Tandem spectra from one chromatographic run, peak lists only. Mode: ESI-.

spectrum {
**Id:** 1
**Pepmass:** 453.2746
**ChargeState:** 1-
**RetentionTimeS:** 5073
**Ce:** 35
mz	I
197.063	2
255.254	100
407.446	6
}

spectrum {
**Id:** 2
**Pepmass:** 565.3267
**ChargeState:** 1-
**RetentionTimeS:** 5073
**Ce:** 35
mz	I
505.331	7
506.489	30
507.475	100
}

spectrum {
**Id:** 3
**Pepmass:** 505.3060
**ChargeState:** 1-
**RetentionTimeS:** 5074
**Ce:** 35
mz	I
225.139	3
243.118	2
279.272	100
}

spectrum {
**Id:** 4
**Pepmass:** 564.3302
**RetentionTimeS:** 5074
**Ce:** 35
mz	I
269.203	44
270.236	65
431.400	45
432.286	12
444.425	14
456.079	9
457.382	14
469.737	29
504.546	100
517.158	14
549.314	22
}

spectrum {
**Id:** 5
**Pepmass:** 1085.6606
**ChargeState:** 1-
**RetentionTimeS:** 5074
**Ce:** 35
mz	I
490.127	26
519.422	27
647.306	17
786.700	83
833.761	100
921.525	73
939.519	30
982.017	48
1055.740	41
1058.238	13
1067.267	50
}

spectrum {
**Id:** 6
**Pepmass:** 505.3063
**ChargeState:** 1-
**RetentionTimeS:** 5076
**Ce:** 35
mz	I
225.119	3
279.326	100
}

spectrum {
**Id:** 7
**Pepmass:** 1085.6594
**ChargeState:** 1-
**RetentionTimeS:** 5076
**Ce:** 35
mz	I
533.285	100
619.539	28
814.114	24
832.641	25
833.908	17
922.597	27
1011.190	72
1041.235	13
1067.300	24
1069.307	16
}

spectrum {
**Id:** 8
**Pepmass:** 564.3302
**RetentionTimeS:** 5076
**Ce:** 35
mz	I
269.037	84
270.108	96
271.171	23
295.199	20
386.853	13
432.220	11
434.242	20
460.535	10
469.555	7
504.244	100
519.946	26
533.333	16
539.515	4
547.452	6
}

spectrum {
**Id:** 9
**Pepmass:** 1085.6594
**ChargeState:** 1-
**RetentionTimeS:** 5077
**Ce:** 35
mz	I
455.253	66
631.308	100
792.336	21
833.670	76
904.583	44
948.134	23
965.595	64
966.605	48
983.584	83
998.327	86
1042.184	49
1068.529	71
1073.025	26
}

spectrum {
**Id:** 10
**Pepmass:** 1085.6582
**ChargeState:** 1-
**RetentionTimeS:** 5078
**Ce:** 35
mz	I
555.119	36
564.212	15
754.385	53
833.674	63
938.407	7
947.774	13
989.198	34
995.239	100
997.455	14
1013.400	5
1054.596	59
1063.284	58
}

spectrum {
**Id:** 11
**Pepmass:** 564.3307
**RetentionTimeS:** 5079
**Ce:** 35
mz	I
251.104	18
269.139	100
270.074	49
271.323	5
405.984	6
414.281	5
432.185	9
456.054	16
469.215	39
486.350	16
504.469	16
521.519	8
550.168	11
}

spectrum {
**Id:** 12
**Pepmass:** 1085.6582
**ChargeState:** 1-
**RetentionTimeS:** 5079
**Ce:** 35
mz	I
772.781	48
833.708	40
834.708	55
921.468	100
972.173	19
988.239	26
1026.507	26
}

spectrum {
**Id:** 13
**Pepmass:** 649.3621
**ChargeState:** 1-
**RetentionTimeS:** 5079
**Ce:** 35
mz	I
279.335	11
505.412	100
519.991	3
565.363	12
603.196	6
605.342	18
631.137	3
}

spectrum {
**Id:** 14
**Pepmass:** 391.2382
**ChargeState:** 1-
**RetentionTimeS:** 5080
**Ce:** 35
mz	I
207.815	4
243.061	20
302.170	4
309.320	6
345.373	42
346.291	100
348.392	15
349.082	3
357.196	6
358.871	3
373.286	18
374.427	18
375.372	6
376.159	6
}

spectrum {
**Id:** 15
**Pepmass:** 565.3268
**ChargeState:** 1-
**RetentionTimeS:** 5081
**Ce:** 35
mz	I
505.363	100
}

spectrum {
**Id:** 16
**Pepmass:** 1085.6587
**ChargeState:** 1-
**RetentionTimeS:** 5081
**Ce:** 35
mz	I
772.903	37
832.692	15
833.382	10
921.669	39
932.481	50
989.997	100
1042.971	84
1070.331	81
1072.109	39
}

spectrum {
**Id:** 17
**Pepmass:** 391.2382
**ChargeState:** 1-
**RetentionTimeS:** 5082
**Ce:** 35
mz	I
188.824	16
243.180	49
254.774	14
299.079	9
302.016	16
304.189	20
312.259	18
328.305	48
333.376	11
345.708	17
346.336	88
348.164	31
356.214	31
374.434	100
}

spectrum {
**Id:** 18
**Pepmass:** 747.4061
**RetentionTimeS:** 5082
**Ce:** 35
mz	I
255.215	63
467.396	69
589.722	52
613.058	56
701.455	100
703.204	100
704.188	55
710.298	65
711.777	52
712.554	61
719.962	86
731.521	66
733.674	65
738.147	57
}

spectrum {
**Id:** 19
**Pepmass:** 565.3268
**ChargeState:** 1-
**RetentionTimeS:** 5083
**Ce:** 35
mz	I
505.363	100
}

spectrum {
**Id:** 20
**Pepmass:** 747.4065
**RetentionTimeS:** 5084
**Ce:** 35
mz	I
457.395	31
476.423	35
505.323	52
533.786	87
546.546	54
553.290	58
571.269	33
575.639	44
627.360	55
715.690	51
717.870	100
729.413	74
730.321	98
733.778	45
}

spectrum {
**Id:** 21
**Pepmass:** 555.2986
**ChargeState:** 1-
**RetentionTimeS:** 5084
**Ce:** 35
mz	I
261.328	3
281.717	2
285.166	4
313.208	3
371.027	3
505.432	100
509.276	2
519.306	4
537.308	9
541.406	2
}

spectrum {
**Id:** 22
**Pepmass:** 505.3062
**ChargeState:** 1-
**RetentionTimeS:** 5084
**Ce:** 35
mz	I
225.100	2
243.190	2
279.287	100
280.319	47
}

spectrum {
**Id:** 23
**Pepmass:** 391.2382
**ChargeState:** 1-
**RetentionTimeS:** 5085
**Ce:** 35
mz	I
159.982	12
242.991	29
288.974	7
318.102	11
320.146	6
323.868	6
328.399	16
345.201	9
346.349	100
348.023	7
373.276	20
374.354	17
375.260	22
385.965	13
}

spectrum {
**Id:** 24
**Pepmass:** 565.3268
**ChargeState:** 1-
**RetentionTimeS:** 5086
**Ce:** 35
mz	I
505.341	100
}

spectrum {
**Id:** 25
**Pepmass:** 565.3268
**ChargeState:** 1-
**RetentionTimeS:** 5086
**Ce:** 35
mz	I
505.391	100
506.372	60
}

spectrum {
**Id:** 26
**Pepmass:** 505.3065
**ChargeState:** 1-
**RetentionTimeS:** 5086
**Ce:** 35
mz	I
225.129	2
243.146	2
279.251	100
280.242	61
}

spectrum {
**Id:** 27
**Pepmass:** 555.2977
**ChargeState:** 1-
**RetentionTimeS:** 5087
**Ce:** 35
mz	I
206.016	3
222.015	3
411.414	5
463.305	3
505.378	100
506.732	5
537.205	3
538.280	5
540.368	7
}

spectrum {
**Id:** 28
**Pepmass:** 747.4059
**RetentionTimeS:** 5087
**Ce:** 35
mz	I
255.256	31
297.896	27
459.330	42
583.929	18
601.365	25
618.367	62
684.898	17
685.982	19
701.449	100
702.195	42
703.545	22
724.326	24
729.546	32
730.502	19
}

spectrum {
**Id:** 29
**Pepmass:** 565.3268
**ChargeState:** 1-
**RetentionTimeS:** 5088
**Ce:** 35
mz	I
505.411	77
506.371	100
}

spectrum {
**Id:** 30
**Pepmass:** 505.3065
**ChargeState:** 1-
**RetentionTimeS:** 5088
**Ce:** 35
mz	I
225.099	3
243.099	3
279.247	100
280.257	48
}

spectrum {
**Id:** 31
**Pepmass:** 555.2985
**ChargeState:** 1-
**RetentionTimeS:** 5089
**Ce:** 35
mz	I
230.943	2
243.258	3
285.066	3
369.292	3
413.126	2
495.391	3
505.375	100
508.289	6
508.968	3
513.440	3
519.497	3
537.317	5
538.600	3
}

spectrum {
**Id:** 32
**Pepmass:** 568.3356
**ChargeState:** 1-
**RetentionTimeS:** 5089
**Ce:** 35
mz	I
505.496	4
506.385	20
508.429	100
521.604	2
522.287	5
523.491	4
524.296	6
531.862	3
532.490	3
540.063	2
550.459	8
}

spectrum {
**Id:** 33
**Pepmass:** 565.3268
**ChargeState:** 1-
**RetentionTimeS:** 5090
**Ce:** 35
mz	I
505.390	91
506.375	100
}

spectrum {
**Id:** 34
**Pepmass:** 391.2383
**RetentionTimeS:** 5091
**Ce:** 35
mz	I
197.042	2
289.108	2
301.288	12
305.266	9
313.171	2
345.290	100
347.282	21
349.061	3
357.228	2
360.739	2
363.290	3
372.955	21
}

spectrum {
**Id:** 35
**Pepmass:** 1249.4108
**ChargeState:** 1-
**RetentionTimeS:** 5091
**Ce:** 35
mz	I
623.289	90
727.401	36
755.177	33
799.143	30
919.378	100
935.510	39
937.415	24
1034.070	30
1056.596	23
1084.114	68
1110.877	82
1111.544	51
1128.523	20
1129.541	54
}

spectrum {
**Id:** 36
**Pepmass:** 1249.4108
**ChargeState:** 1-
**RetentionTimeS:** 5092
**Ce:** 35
mz	I
606.935	5
623.242	16
661.401	5
727.285	8
728.341	5
781.014	23
781.649	6
919.226	5
937.625	9
938.358	5
973.420	13
1111.312	100
1112.415	17
1130.110	4
}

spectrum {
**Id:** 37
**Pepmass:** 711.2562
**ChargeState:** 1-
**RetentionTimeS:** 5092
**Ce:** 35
mz	I
411.302	32
449.695	30
487.507	67
505.757	32
521.122	55
544.163	25
565.422	77
579.583	25
618.809	45
651.529	42
665.175	100
667.262	23
692.689	58
693.369	35
}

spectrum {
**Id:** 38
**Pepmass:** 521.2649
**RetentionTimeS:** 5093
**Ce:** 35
mz	I
152.994	12
433.349	100
502.570	8
}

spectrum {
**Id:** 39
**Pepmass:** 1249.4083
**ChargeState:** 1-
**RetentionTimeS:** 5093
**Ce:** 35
mz	I
607.178	25
623.475	59
781.412	26
798.938	18
919.284	22
935.530	23
936.427	17
937.600	62
1084.272	33
1087.849	14
1107.094	28
1110.607	28
1111.261	100
1128.410	16
}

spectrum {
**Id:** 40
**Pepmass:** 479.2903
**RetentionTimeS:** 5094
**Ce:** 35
mz	I
281.290	100
}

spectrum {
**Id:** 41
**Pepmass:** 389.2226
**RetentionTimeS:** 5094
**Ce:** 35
mz	I
343.293	16
344.782	3
353.225	3
371.356	100
372.354	12
373.427	9
}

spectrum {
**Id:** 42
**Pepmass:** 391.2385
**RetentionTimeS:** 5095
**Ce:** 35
mz	I
239.213	8
273.194	11
288.813	8
291.190	3
299.239	7
301.194	6
337.306	10
345.185	100
346.875	6
355.324	4
359.073	3
373.402	45
374.443	4
375.346	6
}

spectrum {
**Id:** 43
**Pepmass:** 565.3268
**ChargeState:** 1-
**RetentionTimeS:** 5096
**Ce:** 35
mz	I
505.496	12
506.521	27
507.466	100
}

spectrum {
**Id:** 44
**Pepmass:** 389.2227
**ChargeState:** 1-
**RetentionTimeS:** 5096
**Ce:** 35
mz	I
158.933	2
199.202	4
301.241	2
343.172	14
345.181	2
370.714	6
371.321	100
372.403	15
373.354	11
}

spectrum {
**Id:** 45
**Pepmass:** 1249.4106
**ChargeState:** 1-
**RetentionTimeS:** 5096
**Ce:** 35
mz	I
607.221	20
623.297	22
727.211	72
781.431	24
799.212	24
817.271	23
919.145	100
935.341	26
936.156	20
937.294	32
963.264	14
1110.548	28
1111.391	91
1128.104	18
}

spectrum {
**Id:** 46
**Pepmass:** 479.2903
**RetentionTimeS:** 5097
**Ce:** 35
mz	I
281.270	100
}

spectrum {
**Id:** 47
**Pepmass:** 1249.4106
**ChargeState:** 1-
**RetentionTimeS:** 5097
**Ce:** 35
mz	I
623.333	3
661.294	7
781.290	33
782.311	2
815.192	2
919.286	8
920.388	2
937.531	7
1111.294	100
1112.369	4
}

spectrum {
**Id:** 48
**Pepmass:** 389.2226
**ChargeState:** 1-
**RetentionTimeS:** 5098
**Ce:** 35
mz	I
343.330	22
345.313	3
371.295	100
373.401	9
}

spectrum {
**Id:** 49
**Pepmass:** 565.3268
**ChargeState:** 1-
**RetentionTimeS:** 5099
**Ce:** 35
mz	I
505.406	7
506.414	33
507.444	100
}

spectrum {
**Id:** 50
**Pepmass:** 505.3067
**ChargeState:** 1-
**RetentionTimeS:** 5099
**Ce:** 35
mz	I
225.172	3
279.276	100
}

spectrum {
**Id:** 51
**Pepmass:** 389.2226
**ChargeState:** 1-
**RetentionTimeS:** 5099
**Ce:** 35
mz	I
145.021	3
177.024	6
229.188	3
233.191	3
287.160	4
343.257	12
344.249	25
344.979	4
346.392	3
347.277	3
371.436	80
372.396	100
373.385	33
374.394	9
}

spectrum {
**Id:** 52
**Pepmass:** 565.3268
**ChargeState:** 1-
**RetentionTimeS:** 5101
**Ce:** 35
mz	I
505.386	12
506.399	48
507.440	100
}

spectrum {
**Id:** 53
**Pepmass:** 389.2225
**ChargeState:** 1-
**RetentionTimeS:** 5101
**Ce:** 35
mz	I
197.991	2
236.230	3
285.352	2
304.959	11
330.407	3
344.410	22
345.139	7
346.331	4
347.062	5
356.399	3
367.919	5
371.416	100
373.400	28
}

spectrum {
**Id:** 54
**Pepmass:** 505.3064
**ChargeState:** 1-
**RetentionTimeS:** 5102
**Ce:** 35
mz	I
279.293	100
}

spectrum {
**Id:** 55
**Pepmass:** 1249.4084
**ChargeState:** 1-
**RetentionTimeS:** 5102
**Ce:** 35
mz	I
623.320	10
661.328	4
781.279	28
798.758	5
817.254	4
919.173	16
920.217	4
936.317	4
937.399	12
938.491	3
973.494	7
1085.263	3
1111.340	100
1112.355	5
}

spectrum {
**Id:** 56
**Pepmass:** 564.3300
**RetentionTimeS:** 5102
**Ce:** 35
mz	I
197.936	8
269.217	63
270.101	100
277.151	6
296.915	8
307.333	6
388.415	6
432.343	9
433.479	11
477.200	6
504.482	51
505.659	5
509.268	8
546.501	8
}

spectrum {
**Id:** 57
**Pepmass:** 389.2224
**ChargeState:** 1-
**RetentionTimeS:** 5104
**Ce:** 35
mz	I
159.089	2
200.143	6
257.280	4
314.178	4
344.364	30
347.132	2
371.365	100
372.305	78
}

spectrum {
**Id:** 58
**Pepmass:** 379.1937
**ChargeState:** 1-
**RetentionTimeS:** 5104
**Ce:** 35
mz	I
140.145	10
179.055	10
253.299	9
283.082	8
320.349	6
333.258	22
335.276	65
341.289	63
347.778	8
350.701	9
353.109	7
360.281	35
361.234	100
364.106	12
}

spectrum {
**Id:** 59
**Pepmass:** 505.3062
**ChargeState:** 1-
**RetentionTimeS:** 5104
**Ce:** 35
mz	I
279.264	100
}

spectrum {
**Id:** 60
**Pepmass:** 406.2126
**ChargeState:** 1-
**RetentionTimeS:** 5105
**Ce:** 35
mz	I
172.834	27
234.228	26
234.961	13
251.089	9
311.020	9
334.992	15
341.245	19
359.440	24
360.434	45
362.338	16
378.903	9
388.369	100
389.451	16
390.425	21
}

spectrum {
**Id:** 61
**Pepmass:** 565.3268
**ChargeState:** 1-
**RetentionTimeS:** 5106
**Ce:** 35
mz	I
505.386	100
}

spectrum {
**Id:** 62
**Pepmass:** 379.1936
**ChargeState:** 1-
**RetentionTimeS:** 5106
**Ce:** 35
mz	I
211.223	17
212.984	18
216.014	11
223.162	16
248.238	14
263.244	27
279.108	34
293.034	25
317.244	10
335.311	100
341.170	78
347.152	16
359.126	27
360.273	45
}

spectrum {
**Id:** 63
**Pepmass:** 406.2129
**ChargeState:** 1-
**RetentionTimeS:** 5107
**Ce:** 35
mz	I
226.176	4
310.996	4
318.380	5
338.845	8
342.195	12
360.167	20
361.314	4
362.202	8
369.272	5
370.228	4
374.659	5
387.285	67
388.458	100
390.398	7
}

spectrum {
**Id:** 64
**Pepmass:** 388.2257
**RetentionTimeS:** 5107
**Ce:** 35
mz	I
300.341	3
342.192	21
343.193	4
369.199	7
370.196	5
371.331	100
372.313	10
374.456	2
}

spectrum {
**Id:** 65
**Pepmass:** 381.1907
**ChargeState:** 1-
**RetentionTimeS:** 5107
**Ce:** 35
mz	I
168.943	69
209.147	17
230.967	22
285.308	19
293.211	27
321.109	100
335.025	72
337.146	43
338.278	20
339.259	32
345.306	40
362.311	36
363.270	75
364.275	17
}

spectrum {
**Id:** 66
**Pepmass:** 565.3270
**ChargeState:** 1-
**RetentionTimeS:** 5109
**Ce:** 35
mz	I
505.364	100
}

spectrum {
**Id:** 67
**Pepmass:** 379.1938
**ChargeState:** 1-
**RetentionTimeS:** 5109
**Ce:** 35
mz	I
176.027	11
292.333	8
293.175	23
294.895	8
295.771	8
301.062	7
332.914	13
335.037	23
341.255	41
351.270	9
358.656	14
360.238	14
361.229	100
361.881	12
}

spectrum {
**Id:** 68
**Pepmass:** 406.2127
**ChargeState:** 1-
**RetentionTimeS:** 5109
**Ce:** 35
mz	I
315.343	8
316.347	6
322.241	7
355.413	15
359.446	12
360.293	32
362.094	14
369.853	11
370.910	9
376.362	2
377.671	4
387.466	100
390.273	2
}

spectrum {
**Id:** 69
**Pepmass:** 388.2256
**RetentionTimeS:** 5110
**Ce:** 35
mz	I
135.132	4
177.122	4
246.938	4
315.273	7
317.101	5
331.861	6
342.237	21
344.053	7
345.007	8
360.076	9
365.784	7
369.052	10
370.787	100
373.395	40
}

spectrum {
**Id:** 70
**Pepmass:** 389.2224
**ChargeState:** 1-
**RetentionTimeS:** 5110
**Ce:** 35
mz	I
291.261	14
293.216	9
301.178	8
329.212	12
333.186	8
337.153	10
345.287	100
347.268	23
348.775	10
363.138	10
371.350	9
373.328	81
374.243	13
375.397	20
}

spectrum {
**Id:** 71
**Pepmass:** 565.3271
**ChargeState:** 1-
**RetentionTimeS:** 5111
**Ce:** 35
mz	I
505.363	100
}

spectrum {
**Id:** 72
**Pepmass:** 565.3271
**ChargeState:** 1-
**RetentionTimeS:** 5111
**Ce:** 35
mz	I
505.352	35
506.369	100
}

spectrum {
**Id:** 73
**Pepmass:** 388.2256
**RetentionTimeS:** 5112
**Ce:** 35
mz	I
299.994	2
342.168	5
345.901	4
350.024	4
371.342	100
372.402	22
373.401	11
}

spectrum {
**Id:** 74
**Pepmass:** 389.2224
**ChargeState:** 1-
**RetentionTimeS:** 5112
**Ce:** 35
mz	I
288.890	9
293.023	7
298.358	8
299.290	17
301.076	7
331.906	8
337.269	10
345.175	100
346.070	17
347.066	33
350.370	11
372.701	41
374.386	11
376.188	8
}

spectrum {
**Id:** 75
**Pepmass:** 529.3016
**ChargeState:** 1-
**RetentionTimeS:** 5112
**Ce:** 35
mz	I
231.108	6
249.105	20
267.108	30
279.263	100
439.849	4
479.203	2
485.188	2
494.446	2
511.331	17
}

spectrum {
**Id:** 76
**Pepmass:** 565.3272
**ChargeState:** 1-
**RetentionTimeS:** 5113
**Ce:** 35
mz	I
505.662	40
506.407	100
}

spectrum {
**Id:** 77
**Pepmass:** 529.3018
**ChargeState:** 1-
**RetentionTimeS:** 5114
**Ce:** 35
mz	I
204.979	2
231.131	3
249.165	17
267.118	27
279.235	100
439.415	4
469.508	3
483.164	2
485.078	3
494.360	2
511.275	19
}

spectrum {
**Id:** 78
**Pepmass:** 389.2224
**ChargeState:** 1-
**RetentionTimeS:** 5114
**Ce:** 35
mz	I
161.070	13
275.063	6
289.007	10
299.067	11
313.002	7
331.102	9
332.030	6
333.279	5
337.411	7
345.202	81
373.358	100
374.337	7
375.179	18
376.372	6
}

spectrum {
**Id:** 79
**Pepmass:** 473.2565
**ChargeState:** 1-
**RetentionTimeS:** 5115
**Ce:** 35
mz	I
269.126	8
327.325	7
343.034	22
368.281	6
400.443	10
409.093	7
415.237	11
428.093	21
429.045	100
436.281	13
454.717	9
457.527	7
458.267	20
459.383	18
}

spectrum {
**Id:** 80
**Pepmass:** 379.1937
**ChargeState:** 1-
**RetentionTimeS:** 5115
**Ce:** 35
mz	I
118.873	26
169.002	18
216.795	10
263.299	9
280.969	15
287.218	10
295.369	20
319.142	9
321.257	36
335.199	15
337.339	27
339.140	10
362.442	43
363.381	100
}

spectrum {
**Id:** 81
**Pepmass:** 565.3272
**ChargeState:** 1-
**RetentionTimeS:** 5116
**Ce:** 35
mz	I
505.417	38
506.363	100
}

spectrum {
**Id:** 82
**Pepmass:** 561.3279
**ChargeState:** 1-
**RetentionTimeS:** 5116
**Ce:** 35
mz	I
253.222	11
279.321	85
515.253	100
543.252	3
}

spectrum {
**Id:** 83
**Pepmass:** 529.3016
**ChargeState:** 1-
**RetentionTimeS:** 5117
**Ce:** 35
mz	I
205.086	2
231.215	5
249.120	20
267.208	31
279.294	100
439.357	5
485.318	3
494.239	3
511.252	27
}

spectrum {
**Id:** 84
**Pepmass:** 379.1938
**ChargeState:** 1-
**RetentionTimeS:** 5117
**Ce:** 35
mz	I
168.994	27
191.100	10
217.033	13
231.096	19
293.240	19
305.210	14
307.093	20
313.297	23
321.315	23
333.230	20
339.226	18
341.050	18
361.152	16
363.180	100
}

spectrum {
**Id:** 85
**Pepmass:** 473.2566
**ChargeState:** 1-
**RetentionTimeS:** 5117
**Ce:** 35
mz	I
205.168	8
296.216	7
343.128	14
354.265	4
409.171	10
410.433	3
427.252	12
428.991	100
429.906	5
454.196	5
455.321	16
457.172	18
458.392	25
459.225	8
}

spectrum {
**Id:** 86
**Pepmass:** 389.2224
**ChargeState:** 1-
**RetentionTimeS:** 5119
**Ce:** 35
mz	I
159.072	3
325.343	3
330.260	2
343.321	100
345.290	4
366.230	7
371.287	84
372.457	10
373.367	12
}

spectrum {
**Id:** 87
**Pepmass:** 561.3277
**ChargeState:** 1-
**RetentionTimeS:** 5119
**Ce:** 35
mz	I
253.188	6
515.221	100
}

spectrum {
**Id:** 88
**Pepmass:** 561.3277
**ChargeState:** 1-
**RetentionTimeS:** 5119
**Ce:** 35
mz	I
160.875	2
235.112	3
253.130	4
269.069	44
279.312	28
280.316	49
431.000	9
515.516	25
516.194	100
536.932	3
544.305	4
545.036	7
}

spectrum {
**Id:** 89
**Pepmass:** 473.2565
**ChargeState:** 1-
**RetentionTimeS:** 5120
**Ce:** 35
mz	I
274.246	3
319.081	5
343.127	28
344.268	3
347.155	5
410.415	8
415.199	7
427.263	27
429.076	100
435.266	4
437.230	5
455.254	20
457.389	12
459.226	11
}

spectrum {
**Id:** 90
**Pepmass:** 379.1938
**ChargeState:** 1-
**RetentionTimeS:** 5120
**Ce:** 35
mz	I
158.087	14
168.983	31
206.810	14
268.983	19
307.227	15
336.039	58
336.777	16
339.129	21
342.234	41
344.054	98
351.205	21
353.225	42
361.213	64
362.105	100
}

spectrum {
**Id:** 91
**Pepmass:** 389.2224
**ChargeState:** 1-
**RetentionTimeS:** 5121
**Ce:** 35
mz	I
159.043	3
343.252	91
344.361	3
345.216	3
371.366	100
373.403	9
}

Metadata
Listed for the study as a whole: Petroselinum crispum, blank sample
Instrument: LTQ-FT (Thermo Fisher Scientific)
Run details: organism: Petroselinum crispum; tissue: root; treatment: cultivation shelf grown, 15N labeled; cultivar: Paramount
Study: LC-MS analysis of parsley
Repository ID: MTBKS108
